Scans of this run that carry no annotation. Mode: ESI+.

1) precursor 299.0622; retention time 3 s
73.0476 , 19 | 91.0579 , 27 | 106.0987 , 8 | 106.8953 , 9 | 222.1938 , 17 | 268.9972 , 25 | 281.0526 , 9 | 283.0522 , 23 | 285.0291 , 100 | 299.0622 , 78

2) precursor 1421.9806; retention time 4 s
157.9928 , 6 | 245.9377 , 10 | 246.9195 , 4 | 247.9330 , 38 | 250.9129 , 10 | 321.9303 , 4 | 977.9543 , 5 | 1077.9460 , 4 | 1189.9675 , 5 | 1421.9803 , 100

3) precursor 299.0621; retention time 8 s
61.9848 , 7 | 73.0477 , 10 | 91.0579 , 26 | 222.1765 , 15 | 227.0394 , 9 | 267.0180 , 7 | 268.9968 , 31 | 283.0528 , 36 | 285.0287 , 100 | 299.0617 , 99

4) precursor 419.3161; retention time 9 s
57.0707 , 47 | 71.0863 , 100 | 85.1018 , 45 | 149.0236 , 85

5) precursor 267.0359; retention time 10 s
73.0475 , 63 | 91.0580 , 100 | 114.0739 , 7 | 223.0389 , 8 | 225.0434 , 8 | 227.0224 , 8 | 229.0023 , 33 | 252.9842 , 20 | 265.0199 , 15 | 267.0360 , 22

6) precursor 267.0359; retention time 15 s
73.0475 , 64 | 91.0580 , 100 | 211.0272 , 6 | 225.0429 , 6 | 227.0224 , 13 | 229.0020 , 32 | 251.0056 , 5 | 252.9833 , 22 | 265.0196 , 20 | 267.0357 , 18

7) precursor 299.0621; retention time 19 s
91.0579 , 28 | 222.1579 , 18 | 222.1796 , 32 | 268.9970 , 23 | 281.0541 , 16 | 283.0489 , 54 | 285.0280 , 97 | 299.0609 , 100

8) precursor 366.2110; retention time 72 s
51.1854 , 5 | 57.0705 , 11 | 57.6210 , 5 | 64.7956 , 6 | 74.0971 , 100 | 105.4715 , 6 | 192.8091 , 6 | 207.4882 , 5 | 217.7331 , 6 | 219.3178 , 25

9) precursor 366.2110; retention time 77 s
57.0707 , 12 | 74.0971 , 100 | 79.8994 , 6 | 276.1013 , 6

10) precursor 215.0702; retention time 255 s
74.0971 , 23 | 90.9482 , 9 | 116.0538 , 10 | 132.9588 , 58 | 149.9624 , 11 | 150.9690 , 94 | 155.9745 , 8 | 191.9719 , 37 | 209.9831 , 11 | 215.0698 , 100

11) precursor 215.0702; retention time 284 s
74.0970 , 29 | 90.9484 , 9 | 116.0535 , 8 | 132.9585 , 66 | 149.9613 , 13 | 150.9691 , 100 | 155.9751 , 11 | 191.9717 , 47 | 209.9827 , 12 | 215.0701 , 93

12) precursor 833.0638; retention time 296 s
183.0612 , 5 | 223.1995 , 6 | 260.9233 , 6 | 293.0141 , 100 | 303.3057 , 7 | 303.3411 , 12 | 340.8086 , 5 | 455.7464 , 6 | 485.0012 , 5

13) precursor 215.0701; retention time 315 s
74.0972 , 24 | 132.9587 , 54 | 149.9610 , 10 | 150.9689 , 100 | 167.9719 , 9 | 173.9842 , 8 | 187.1234 , 7 | 191.9720 , 44 | 209.9826 , 11 | 215.0701 , 89

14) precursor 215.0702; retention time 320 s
74.0971 , 21 | 95.0500 , 4 | 116.0537 , 6 | 132.9584 , 59 | 149.9612 , 10 | 150.9691 , 74 | 155.9743 , 8 | 191.9715 , 31 | 209.9824 , 9 | 215.0701 , 100

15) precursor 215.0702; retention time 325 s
74.0972 , 28 | 116.0533 , 11 | 132.9584 , 57 | 149.9611 , 14 | 150.9693 , 100 | 155.9746 , 7 | 167.9720 , 9 | 191.9715 , 42 | 209.9823 , 13 | 215.0702 , 100

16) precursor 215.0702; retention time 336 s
74.0973 , 23 | 132.9584 , 45 | 149.9612 , 11 | 150.9690 , 84 | 155.9743 , 11 | 167.9711 , 8 | 173.9855 , 8 | 191.9717 , 33 | 209.9818 , 10 | 215.0699 , 100

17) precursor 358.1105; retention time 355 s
57.0706 , 16 | 74.0972 , 100 | 79.0723 , 6 | 108.0442 , 10 | 156.0115 , 49 | 285.0206 , 19

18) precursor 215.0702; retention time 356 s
74.0972 , 26 | 90.9481 , 8 | 116.0528 , 6 | 132.9587 , 55 | 149.9609 , 13 | 150.9688 , 87 | 155.9746 , 7 | 167.9717 , 11 | 191.9719 , 30 | 215.0700 , 100

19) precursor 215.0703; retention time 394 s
74.0971 , 33 | 116.0529 , 8 | 132.9586 , 40 | 149.9605 , 13 | 150.9694 , 75 | 155.9748 , 9 | 173.9859 , 7 | 191.9724 , 34 | 209.9821 , 8 | 215.0703 , 100

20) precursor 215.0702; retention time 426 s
74.0972 , 28 | 116.0533 , 6 | 132.9582 , 44 | 149.9604 , 11 | 150.9689 , 72 | 155.9749 , 10 | 167.9719 , 8 | 173.9850 , 7 | 191.9718 , 30 | 215.0701 , 100

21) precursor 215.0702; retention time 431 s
74.0972 , 29 | 90.9484 , 6 | 132.9586 , 44 | 149.9618 , 11 | 150.9690 , 76 | 155.9741 , 7 | 173.9859 , 7 | 191.9720 , 32 | 209.9822 , 6 | 215.0700 , 100

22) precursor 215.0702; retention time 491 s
74.0971 , 32 | 132.9590 , 30 | 149.9610 , 7 | 150.9689 , 54 | 155.9749 , 8 | 173.9855 , 7 | 187.1228 , 7 | 191.9715 , 26 | 209.9822 , 6 | 215.0702 , 100

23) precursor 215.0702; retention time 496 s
74.0973 , 38 | 83.0864 , 9 | 84.0750 , 6 | 132.9584 , 37 | 139.0827 , 7 | 149.9615 , 9 | 150.9691 , 60 | 191.9724 , 20 | 209.9816 , 6 | 215.0701 , 100

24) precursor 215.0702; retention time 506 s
74.0971 , 33 | 116.0538 , 8 | 132.9588 , 38 | 150.9692 , 62 | 155.9743 , 11 | 191.9714 , 34 | 215.0702 , 100

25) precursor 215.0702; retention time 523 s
74.0972 , 36 | 132.9587 , 33 | 142.0036 , 8 | 150.9691 , 58 | 155.9737 , 10 | 173.9851 , 8 | 187.1234 , 7 | 191.9720 , 22 | 209.9819 , 12 | 215.0701 , 100

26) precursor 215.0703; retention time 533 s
74.0972 , 39 | 101.9105 , 5 | 116.0538 , 7 | 132.9588 , 36 | 142.0036 , 7 | 149.9611 , 10 | 150.9688 , 52 | 187.1244 , 9 | 191.9718 , 25 | 215.0701 , 100

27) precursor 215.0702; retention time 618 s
74.0970 , 38 | 116.0532 , 7 | 132.9584 , 23 | 150.9693 , 31 | 157.0109 , 6 | 191.9718 , 15 | 215.0700 , 100

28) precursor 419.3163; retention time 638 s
57.0706 , 42 | 64.0620 , 5 | 71.0863 , 100 | 85.1019 , 44 | 149.0237 , 75 | 189.2436 , 5 | 303.3246 , 6 | 379.1938 , 5

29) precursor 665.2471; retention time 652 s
303.3253 , 11 | 334.1056 , 9 | 336.1205 , 100 | 352.1118 , 24

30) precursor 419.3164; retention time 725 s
57.0707 , 45 | 71.0863 , 100 | 85.1018 , 46 | 93.0212 , 5 | 149.0237 , 80 | 238.7280 , 5 | 281.8956 , 4 | 303.3318 , 6

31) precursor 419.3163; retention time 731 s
57.0707 , 46 | 69.8966 , 5 | 71.0863 , 100 | 85.1020 , 51 | 149.0237 , 85 | 200.9445 , 5 | 203.8557 , 5 | 217.8581 , 46 | 218.9081 , 6 | 303.3209 , 7

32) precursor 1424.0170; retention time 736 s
217.9253 , 7 | 467.2618 , 11 | 497.3095 , 25 | 723.5027 , 100

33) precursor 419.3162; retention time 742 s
57.0707 , 59 | 71.0863 , 100 | 85.1019 , 48 | 149.0238 , 92 | 165.0056 , 7 | 178.1298 , 6 | 201.0646 , 6 | 222.1903 , 16 | 237.7270 , 6 | 251.0464 , 7

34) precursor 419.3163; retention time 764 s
57.0707 , 47 | 71.0863 , 93 | 81.0190 , 5 | 85.1018 , 53 | 149.0237 , 100 | 217.8007 , 40 | 251.0464 , 9 | 296.9585 , 5 | 303.3194 , 7

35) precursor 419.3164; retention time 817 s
57.0707 , 50 | 71.0863 , 100 | 85.1018 , 46 | 149.0237 , 82 | 151.8346 , 5 | 303.3319 , 5 | 338.2589 , 6 | 349.0273 , 5

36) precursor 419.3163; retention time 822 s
57.0707 , 50 | 71.0863 , 100 | 85.1018 , 54 | 116.9634 , 5 | 149.0237 , 90 | 225.1289 , 7 | 238.9352 , 5

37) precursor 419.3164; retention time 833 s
57.0707 , 51 | 71.0863 , 100 | 85.1018 , 51 | 119.1599 , 5 | 149.0237 , 79 | 221.2196 , 5 | 303.3231 , 6

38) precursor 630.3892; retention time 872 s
57.0707 , 12 | 74.0971 , 100 | 83.0651 , 6 | 163.0408 , 5 | 303.3180 , 10 | 351.7633 , 6

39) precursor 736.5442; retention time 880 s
57.0705 , 11 | 74.0972 , 100 | 224.9071 , 6 | 383.1424 , 7 | 495.2645 , 11 | 551.3262 , 7 | 605.8554 , 5

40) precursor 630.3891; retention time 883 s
57.0706 , 11 | 74.0971 , 100 | 165.1893 , 6 | 224.9128 , 13 | 301.1407 , 6 | 315.1239 , 6

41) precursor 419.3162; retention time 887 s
57.0707 , 45 | 71.0863 , 97 | 85.1019 , 53 | 105.8888 , 5 | 149.0236 , 100 | 303.3403 , 6

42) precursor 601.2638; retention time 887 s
66.0613 , 5 | 138.1455 , 5 | 198.9668 , 7 | 270.9860 , 17 | 303.3325 , 12 | 601.2630 , 100

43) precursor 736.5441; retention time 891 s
57.0707 , 14 | 74.0972 , 100 | 383.1419 , 5 | 439.2047 , 7 | 495.2667 , 11 | 551.3275 , 5

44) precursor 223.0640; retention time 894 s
91.0580 , 25 | 121.0202 , 17 | 135.0809 , 17 | 190.8049 , 17 | 209.0119 , 16 | 217.8346 , 100 | 217.8606 , 26 | 223.0634 , 63

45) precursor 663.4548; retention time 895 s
57.0706 , 22 | 225.1416 , 5 | 327.0781 , 41 | 383.1412 , 55 | 439.2036 , 66 | 495.2661 , 100 | 551.3281 , 32 | 607.3867 , 6

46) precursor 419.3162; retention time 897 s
57.0706 , 52 | 71.0863 , 100 | 85.1020 , 49 | 149.0237 , 98 | 184.8520 , 5 | 217.7626 , 33 | 303.3199 , 8 | 346.3602 , 5

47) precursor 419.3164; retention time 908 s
57.0707 , 50 | 69.8927 , 5 | 71.0863 , 100 | 85.1019 , 42 | 149.0237 , 81 | 149.0874 , 4 | 329.9260 , 6

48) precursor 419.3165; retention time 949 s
57.0707 , 57 | 71.0863 , 100 | 75.9154 , 6 | 85.1018 , 47 | 90.0664 , 6 | 149.0236 , 87 | 221.7610 , 12 | 333.4044 , 6

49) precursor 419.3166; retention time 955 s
57.0707 , 47 | 71.0863 , 95 | 84.9421 , 5 | 85.1018 , 48 | 122.8530 , 6 | 126.8645 , 7 | 141.9924 , 6 | 149.0236 , 100 | 303.3285 , 8

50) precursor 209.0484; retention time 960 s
52.9005 , 95 | 80.0260 , 100 | 81.0197 , 95 | 167.8887 , 98

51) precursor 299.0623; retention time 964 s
58.0890 , 8 | 76.0736 , 9 | 91.0580 , 16 | 125.1224 , 8 | 268.9966 , 20 | 283.0294 , 18 | 285.0300 , 47 | 299.0625 , 100

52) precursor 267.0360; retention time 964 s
73.0475 , 91 | 91.0580 , 100 | 224.8656 , 28 | 229.0018 , 52 | 252.9844 , 24

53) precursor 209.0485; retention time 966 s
53.8961 , 32 | 125.0826 , 95 | 209.0482 , 100

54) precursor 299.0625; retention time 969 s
188.8950 , 12 | 268.9986 , 21 | 285.0284 , 79 | 299.0625 , 100

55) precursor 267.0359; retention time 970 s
73.0476 , 56 | 91.0580 , 100 | 120.1517 , 10 | 147.0851 , 10 | 224.8699 , 21 | 229.0023 , 36 | 252.9849 , 13

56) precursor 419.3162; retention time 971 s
57.0707 , 45 | 71.0863 , 100 | 85.1019 , 48 | 149.0237 , 81 | 276.1400 , 5 | 303.3456 , 6

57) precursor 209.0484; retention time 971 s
118.9747 , 36 | 125.0823 , 100 | 155.8204 , 34 | 181.7777 , 33 | 209.0484 , 85

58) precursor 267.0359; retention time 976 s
63.9977 , 8 | 73.0476 , 61 | 91.0580 , 100 | 180.8214 , 8 | 225.0418 , 10 | 227.0223 , 14 | 229.0011 , 25 | 235.7425 , 9 | 252.9834 , 18 | 265.0213 , 13

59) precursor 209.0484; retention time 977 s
125.0823 , 100 | 137.9666 , 24 | 209.0477 , 52

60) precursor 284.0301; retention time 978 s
91.0580 , 54 | 125.9086 , 22 | 164.1792 , 23 | 269.9784 , 100 | 270.0033 , 40

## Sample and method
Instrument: Q Exactive HF
Run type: pooled QC
Study: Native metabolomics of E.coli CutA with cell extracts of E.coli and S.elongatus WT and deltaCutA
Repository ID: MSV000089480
